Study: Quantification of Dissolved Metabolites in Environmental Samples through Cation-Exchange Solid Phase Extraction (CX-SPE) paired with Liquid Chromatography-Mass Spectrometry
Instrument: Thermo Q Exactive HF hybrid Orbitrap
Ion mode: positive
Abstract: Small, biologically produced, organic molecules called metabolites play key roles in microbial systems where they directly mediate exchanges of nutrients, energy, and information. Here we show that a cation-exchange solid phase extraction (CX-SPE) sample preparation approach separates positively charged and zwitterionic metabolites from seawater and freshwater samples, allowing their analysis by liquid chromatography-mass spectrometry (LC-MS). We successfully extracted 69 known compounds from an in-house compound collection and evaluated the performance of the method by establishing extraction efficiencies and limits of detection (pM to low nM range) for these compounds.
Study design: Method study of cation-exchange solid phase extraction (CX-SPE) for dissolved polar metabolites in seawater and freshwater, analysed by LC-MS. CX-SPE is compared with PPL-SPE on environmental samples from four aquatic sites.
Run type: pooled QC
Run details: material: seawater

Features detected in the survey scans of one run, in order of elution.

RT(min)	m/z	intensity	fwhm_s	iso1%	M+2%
1.74	290.160	5.1e4	9	-	-
1.74	260.186	5.0e4	8	-	-
1.74	332.186	4.7e4	32	-	-
1.74	170.027	4.7e4	24	-	-
1.74	358.243	4.5e4	7	-	-
1.74	277.199	4.4e4	125	-	-
1.74	211.115	3.7e4	7	-	-
1.74	135.117	3.5e4	16	-	-
1.76	153.091	2.0e5	14	-	-
1.76	130.123	1.5e5	9	-	-
1.76	213.160	1.4e5	11	-	-
1.76	183.102	1.3e5	15	-	-
1.76	270.191	1.2e5	7	-	-
1.76	204.102	8.8e4	16	-	-
1.76	253.165	8.6e4	8	-	-
1.76	211.079	6.9e4	8	-	-
1.76	172.146	6.8e4	7	-	-
1.76	136.112	6.7e4	13	-	-
1.76	145.134	6.4e4	11	-	-
1.76	234.112	5.8e4	19	-	-
1.76	133.101	5.6e4	17	-	-
1.76	193.107	5.1e4	4	-	-
1.76	208.154	4.4e4	5	-	-
1.76	231.170	4.3e4	6	-	-
1.76	125.096	4.3e4	17	-	-
1.76	218.154	3.9e4	17	-	-
1.76	200.128	3.8e4	7	-	-
1.76	292.191	3.6e4	18	-	-
1.76	84.045	3.6e4	9	-	-
1.76	139.123	3.6e4	6	-	-
1.76	178.086	3.4e4	9	-	-
1.78	209.100	1.1e5	13	-	-
1.78	87.045	9.2e4	17	-	-
1.78	224.164	7.5e4	19	-	-
1.78	237.169	7.3e4	9	-	-
1.78	177.127	6.6e4	13	-	-
1.78	179.107	6.5e4	18	-	-
1.78	177.091	6.5e4	12	-	-
1.78	131.107	5.5e4	15	-	-
1.78	175.075	4.9e4	14	-	-
1.78	218.139	4.8e4	18	-	-
1.78	252.196	3.8e4	10	-	-
1.79	179.128	1.3e5	7	-	-
1.79	155.107	9.7e4	10	-	-
1.79	230.085	9.6e4	9	-	-
1.79	137.096	5.7e4	33	-	-
1.79	161.096	5.5e4	24	-	-
1.79	263.217	4.9e4	11	-	-
1.79	124.112	4.6e4	11	-	-
1.79	260.165	3.8e4	24	-	-
1.79	264.123	3.0e4	28	-	-
1.81	109.102	1.5e5	15	-	-
1.81	105.045	1.4e5	87	-	-
1.81	89.071	1.1e5	11	-	-
1.81	163.112	1.1e5	9	-	-
1.81	150.091	9.0e4	16	-	-
1.81	216.102	6.2e4	16	-	-
1.81	383.104	5.8e4	6	-	-
1.81	166.975	3.9e4	8	-	-
1.82	209.138	1.4e5	7	-	-
1.82	204.138	1.4e5	13	-	-
1.82	128.954	9.3e4	14	-	-
1.82	104.037	9.2e4	574	-	-
1.82	379.332	8.3e4	8	-	-
1.82	230.118	7.2e4	15	-	-
1.82	165.091	7.0e4	24	-	-
1.82	252.159	7.0e4	30	-	-
1.82	202.123	6.7e4	16	-	-
1.82	226.165	5.4e4	4	-	-
1.82	219.057	5.2e4	4	-	-
1.82	216.138	4.5e4	12	-	-
1.82	278.139	3.6e4	29	-	-
1.82	268.191	3.6e4	11	-	-
1.82	174.149	3.6e4	6	-	-
1.84	242.223	2.2e5	10	-	-
1.84	122.097	2.1e5	12	-	-
1.84	161.060	1.8e5	8	-	-
1.84	176.107	1.4e5	15	-	-
1.84	206.118	1.4e5	12	-	-
1.84	99.092	1.2e5	8	-	-
1.84	116.107	1.1e5	9	-	-
1.84	190.123	1.1e5	19	-	-
1.84	158.096	1.1e5	11	-	-
1.84	238.180	8.3e4	15	-	-
1.84	490.286	6.7e4	9	-	-
1.84	291.113	5.3e4	10	-	-
1.84	221.074	4.8e4	7	-	-
1.84	240.207	4.1e4	7	-	-
1.84	148.112	3.8e4	16	-	-
1.85	187.075	1.7e5	8	-	-
1.85	117.091	1.6e5	10	-	-
1.85	238.201	1.6e5	6	-	-
1.85	215.052	1.6e5	8	-	-
1.85	367.332	1.4e5	8	-	-
1.85	210.170	1.4e5	7	-	-
1.85	136.076	1.2e5	9	-	-
1.85	236.128	1.1e5	15	-	-
1.85	252.207	8.2e4	11	-	-
1.85	165.102	7.7e4	32	-	-
1.85	195.084	7.2e4	9	-	-
1.85	121.101	5.4e4	33	-	-
1.85	223.125	5.1e4	6	-	-
1.85	590.063	4.2e4	7	-	-
1.85	678.996	4.1e4	29	-	-
1.85	113.091	4.0e4	6	-	-
1.85	286.249	3.8e4	11	-	-
1.85	141.091	3.6e4	11	-	-
1.85	202.217	3.1e4	9	-	-
1.85	134.071	2.8e4	8	-	-
1.87	193.134	9.2e4	52	-	-
1.87	133.138	7.5e4	6	-	-
1.87	223.154	7.2e4	14	-	-
1.87	240.159	6.0e4	28	-	-
1.87	152.128	4.9e4	5	-	-
1.87	286.155	4.5e4	14	-	-
1.87	431.385	4.2e4	29	-	-
1.87	178.108	3.8e4	4	-	-
1.87	225.148	3.5e4	6	-	-
1.87	259.166	3.1e4	8	-	-
1.87	296.186	3.0e4	7	-	-
1.88	159.113	1.7e5	7	-	-
1.88	136.087	1.5e5	8	-	-
1.88	95.086	1.1e5	43	-	-
1.88	133.084	8.5e4	9	-	-
1.88	155.052	8.3e4	7	-	-
1.88	108.081	8.0e4	23	-	-
1.88	238.144	7.5e4	37	-	-
1.88	154.097	6.8e4	12	-	-
1.88	550.343	6.5e4	11	-	-
1.88	348.134	6.5e4	5	-	-
1.88	201.168	5.9e4	20	-	-
1.88	254.175	5.6e4	30	-	-
1.88	103.076	5.1e4	4	-	-
1.88	131.118	4.6e4	12	-	-
1.88	201.112	3.8e4	7	-	-
1.88	248.211	3.3e4	10	-	-
1.90	210.149	2.1e5	17	-	-
1.90	134.090	1.8e5	10	-	-
1.90	196.133	9.5e4	23	-	-
1.90	222.113	8.8e4	23	-	-
1.90	257.150	7.5e4	114	-	-
1.90	154.050	6.5e4	7	-	-
1.90	371.228	6.0e4	8	-	-
1.90	240.182	5.5e4	6	-	-
1.90	314.181	5.1e4	8	-	-
1.90	134.097	4.5e4	17	-	-
1.90	302.185	4.5e4	7	-	-
1.90	316.175	4.2e4	10	-	-
1.90	156.081	4.1e4	7	-	-
1.90	231.142	3.8e4	7	-	-
1.90	270.170	3.7e4	12	-	-
1.90	442.275	3.4e4	6	-	-
1.91	235.075	5.3e4	4	-	-
1.91	190.086	4.7e4	17	-	-
1.91	246.243	4.6e4	46	-	-
1.91	425.179	3.7e4	21	-	-
1.93	428.276	2.0e5	26	29	-
1.93	162.091	1.8e5	12	-	-
1.93	135.097	1.5e5	13	-	-
1.93	286.012	1.4e5	7	-	-
1.93	157.134	1.3e5	9	-	-
1.93	170.154	1.2e5	14	-	-
1.93	188.107	1.2e5	14	-	-
1.93	446.260	1.1e5	8	-	-
1.93	218.048	9.8e4	4	-	-
1.93	144.081	8.2e4	10	-	-
1.93	192.102	7.8e4	29	-	-
1.93	336.181	6.7e4	39	-	-
1.93	506.317	6.3e4	14	-	-
1.93	125.036	6.0e4	4	-	-
1.93	301.178	5.6e4	9	-	-
1.93	122.060	4.6e4	28	-	-
1.93	355.934	3.8e4	25	-	-
1.93	138.969	3.1e4	7	-	-
1.95	456.073	1.2e5	7	-	-
1.95	130.065	1.0e5	11	-	-
1.95	141.037	7.1e4	7	-	-
1.95	121.029	5.0e4	17	-	-
1.95	211.144	2.8e4	9	-	-
1.96	298.156	8.2e4	9	-	-
1.96	273.058	6.6e4	7	-	-
1.96	328.233	4.4e4	5	-	-
1.96	299.161	4.2e4	15	-	-
1.96	171.102	4.1e4	7	-	-
1.96	297.049	2.7e4	6	-	-
1.98	179.128	1.0e5	8	-	-
1.98	143.107	8.2e4	6	-	-
1.98	105.074	3.7e4	15	-	-
1.98	176.071	3.6e4	6	-	-
1.98	256.191	3.3e4	9	-	-
1.99	198.055	6.7e4	7	-	-
1.99	174.149	2.6e4	4	-	-
2.01	148.076	2.3e5	8	-	-
2.01	151.042	1.9e5	6	-	-
2.01	192.160	1.8e5	8	-	-
2.01	87.045	1.3e5	6	-	-
2.01	276.144	5.1e4	5	-	-
2.02	151.092	7.6e4	7	-	-
2.02	185.117	6.5e4	11	-	-
2.02	462.291	5.9e4	12	-	-
